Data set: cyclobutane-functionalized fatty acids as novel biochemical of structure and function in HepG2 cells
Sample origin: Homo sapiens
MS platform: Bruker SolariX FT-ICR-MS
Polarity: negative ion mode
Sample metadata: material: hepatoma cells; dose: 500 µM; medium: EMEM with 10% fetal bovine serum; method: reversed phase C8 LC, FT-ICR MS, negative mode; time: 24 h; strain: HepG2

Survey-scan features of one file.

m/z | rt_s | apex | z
478.294 | 1079 | 1.5e5 | -
671.067 | 1079 | 1.4e5 | -
957.565 | 1081 | 1.5e5 | -
159.435 | 1082 | 1.3e5 | -
804.555 | 1082 | 1.1e5 | -
793.523 | 1084 | 1.6e5 | -
790.504 | 1085 | 1.3e5 | -
415.317 | 1088 | 1.3e5 | -
827.082 | 1093 | 1.1e5 | -
327.230 | 1097 | 8.1e4 | -
671.067 | 1102 | 1.1e5 | -
827.082 | 1112 | 1.2e5 | -
919.619 | 1113 | 1.4e5 | -
253.216 | 1113 | 7.7e4 | -
818.534 | 1114 | 1.1e5 | -
790.504 | 1115 | 1.0e5 | -
303.230 | 1119 | 7.4e4 | -
375.271 | 1121 | 1.6e5 | -
858.653 | 1141 | 9.5e4 | -
264.190 | 1141 | 5.5e4 | -
367.261 | 1143 | 8.5e4 | -
540.309 | 1152 | 1.2e5 | -
804.556 | 1158 | 1.3e5 | -
540.313 | 1159 | 1.6e5 | -
857.651 | 1159 | 1.5e5 | -
827.082 | 1159 | 1.4e5 | -
833.587 | 1161 | 1.4e5 | -
180.115 | 1161 | 1.1e5 | -
975.611 | 1163 | 1.6e5 | 1
540.330 | 1163 | 1.5e5 | -
792.500 | 1163 | 1.0e5 | -
160.107 | 1164 | 1.5e5 | -
480.291 | 1166 | 1.1e5 | -
804.555 | 1177 | 1.3e5 | -
256.235 | 1184 | 1.2e5 | -
792.499 | 1186 | 1.3e5 | -
858.600 | 1187 | 9.5e4 | -
511.465 | 1188 | 1.4e5 | -
480.303 | 1189 | 6.8e4 | -
844.548 | 1190 | 8.3e4 | -
